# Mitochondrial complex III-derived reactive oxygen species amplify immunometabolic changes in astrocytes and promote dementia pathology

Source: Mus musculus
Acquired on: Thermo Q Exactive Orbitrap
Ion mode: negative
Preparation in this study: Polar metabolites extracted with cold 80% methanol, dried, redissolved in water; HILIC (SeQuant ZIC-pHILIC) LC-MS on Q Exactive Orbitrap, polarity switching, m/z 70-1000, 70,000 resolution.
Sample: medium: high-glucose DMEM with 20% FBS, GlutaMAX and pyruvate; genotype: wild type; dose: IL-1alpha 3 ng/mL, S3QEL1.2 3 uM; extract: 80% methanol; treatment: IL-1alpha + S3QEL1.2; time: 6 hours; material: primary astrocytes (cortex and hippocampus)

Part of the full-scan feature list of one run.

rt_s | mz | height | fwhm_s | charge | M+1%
746 | 194.913 | 2.2e5 | 16 | - | -
746 | 96.957 | 1.5e5 | 12 | - | -
746 | 151.040 | 8.1e4 | 87 | - | -
748 | 194.918 | 3.4e5 | 13 | - | -
748 | 194.976 | 3.4e5 | 13 | - | -
748 | 96.980 | 2.6e5 | 7 | - | -
748 | 79.966 | 2.4e5 | 6 | - | -
748 | 634.744 | 2.3e5 | 16 | - | -
748 | 791.318 | 1.9e5 | 13 | - | -
748 | 97.975 | 1.4e5 | 10 | - | -
749 | 176.948 | 4.6e5 | 14 | - | -
749 | 96.977 | 2.9e5 | 27 | - | -
749 | 181.072 | 2.5e5 | 18 | - | -
749 | 397.889 | 2.3e5 | 34 | - | -
749 | 273.001 | 2.0e5 | 8 | - | -
749 | 78.962 | 1.2e5 | 7 | - | -
750 | 732.722 | 2.4e5 | 23 | - | -
750 | 514.823 | 2.2e5 | 31 | - | -
750 | 176.951 | 1.6e5 | 11 | - | -
750 | 416.850 | 1.6e5 | 16 | - | -
750 | 176.999 | 1.6e5 | 12 | - | -
751 | 145.050 | 1.8e5 | 307 | - | -
751 | 175.946 | 1.8e5 | 21 | - | -
751 | 191.056 | 1.4e5 | 94 | - | -
751 | 404.053 | 1.3e5 | 10 | - | -
751 | 203.056 | 1.3e5 | 37 | - | -
751 | 167.997 | 4.7e4 | 11 | - | -
752 | 139.003 | 2.2e5 | 5 | - | -
752 | 79.966 | 1.5e5 | 7 | - | -
752 | 166.051 | 1.1e5 | 8 | - | -
754 | 125.024 | 3.5e5 | 268 | - | -
754 | 316.868 | 1.4e5 | 15 | - | -
754 | 109.041 | 1.4e5 | 310 | - | -
754 | 510.844 | 1.3e5 | 23 | - | -
754 | 176.911 | 7.4e4 | 9 | - | -
755 | 194.923 | 1.8e5 | 9 | - | -
755 | 164.071 | 1.4e5 | 6 | - | -
755 | 618.785 | 1.3e5 | 25 | - | -
755 | 157.014 | 1.1e5 | 12 | - | -
755 | 94.030 | 9.5e4 | 398 | - | -
755 | 178.960 | 8.6e4 | 21 | - | -
755 | 162.041 | 4.7e4 | 15 | - | -
756 | 111.020 | 2.8e5 | 23 | - | -
756 | 140.035 | 1.8e5 | 310 | - | -
756 | 194.985 | 1.3e5 | 5 | - | -
756 | 138.031 | 8.1e4 | 9 | - | -
756 | 232.902 | 7.8e4 | 15 | - | -
756 | 194.907 | 7.3e4 | 7 | - | -
756 | 262.093 | 5.1e4 | 28 | - | -
757 | 496.862 | 2.5e5 | 43 | - | -
757 | 236.902 | 2.1e5 | 23 | - | -
757 | 158.046 | 1.0e5 | 194 | - | -
757 | 182.046 | 6.7e4 | 6 | - | -
757 | 157.025 | 3.5e4 | 35 | - | -
759 | 96.995 | 3.7e5 | 23 | - | -
759 | 194.969 | 1.2e5 | 7 | - | -
759 | 95.025 | 8.7e4 | 299 | - | -
759 | 242.985 | 7.6e4 | 5 | - | -
759 | 316.909 | 6.3e4 | 10 | - | -
759 | 127.003 | 6.3e4 | 11 | - | -
760 | 153.030 | 1.2e5 | 296 | - | -
760 | 86.025 | 9.7e4 | 148 | - | -
760 | 454.976 | 8.5e4 | 16 | - | -
760 | 99.045 | 7.3e4 | 36 | - | -
761 | 92.975 | 1.7e5 | 303 | - | -
761 | 156.912 | 1.4e5 | 10 | - | -
761 | 652.755 | 1.3e5 | 33 | - | -
761 | 143.071 | 1.2e5 | 298 | - | -
761 | 100.004 | 1.2e5 | 296 | - | -
761 | 172.025 | 1.1e5 | 15 | - | -
761 | 112.004 | 1.0e5 | 286 | - | -
761 | 495.866 | 9.2e4 | 17 | - | -
761 | 154.087 | 8.9e4 | 25 | - | -
761 | 307.080 | 6.9e4 | 14 | - | -
761 | 226.012 | 6.7e4 | 11 | - | -
761 | 166.051 | 6.2e4 | 22 | - | -
761 | 151.061 | 5.8e4 | 6 | - | -
761 | 106.041 | 3.2e4 | 14 | - | -
762 | 279.566 | 1.3e5 | 14 | - | -
762 | 198.893 | 6.9e4 | 27 | - | -
762 | 296.894 | 5.1e4 | 30 | - | -
762 | 240.080 | 5.0e4 | 21 | - | -
762 | 148.044 | 5.0e4 | 12 | - | -
762 | 535.786 | 4.8e4 | 12 | - | -
762 | 169.025 | 3.5e4 | 22 | - | -
762 | 176.035 | 2.9e4 | 19 | - | -
763 | 135.045 | 3.9e5 | 405 | - | -
763 | 560.139 | 1.8e5 | 14 | 1 | 27
763 | 124.004 | 1.7e5 | 305 | - | -
763 | 96.009 | 9.3e4 | 301 | - | -
763 | 257.176 | 8.1e4 | 161 | - | -
763 | 127.003 | 7.6e4 | 15 | - | -
763 | 170.997 | 7.0e4 | 6 | - | -
763 | 300.909 | 6.6e4 | 12 | - | -
763 | 187.097 | 5.7e4 | 22 | - | -
763 | 101.061 | 5.4e4 | 10 | - | -
763 | 478.921 | 5.1e4 | 17 | - | -
763 | 546.777 | 5.0e4 | 5 | - | -
763 | 202.932 | 4.9e4 | 20 | - | -
763 | 754.702 | 4.7e4 | 12 | - | -
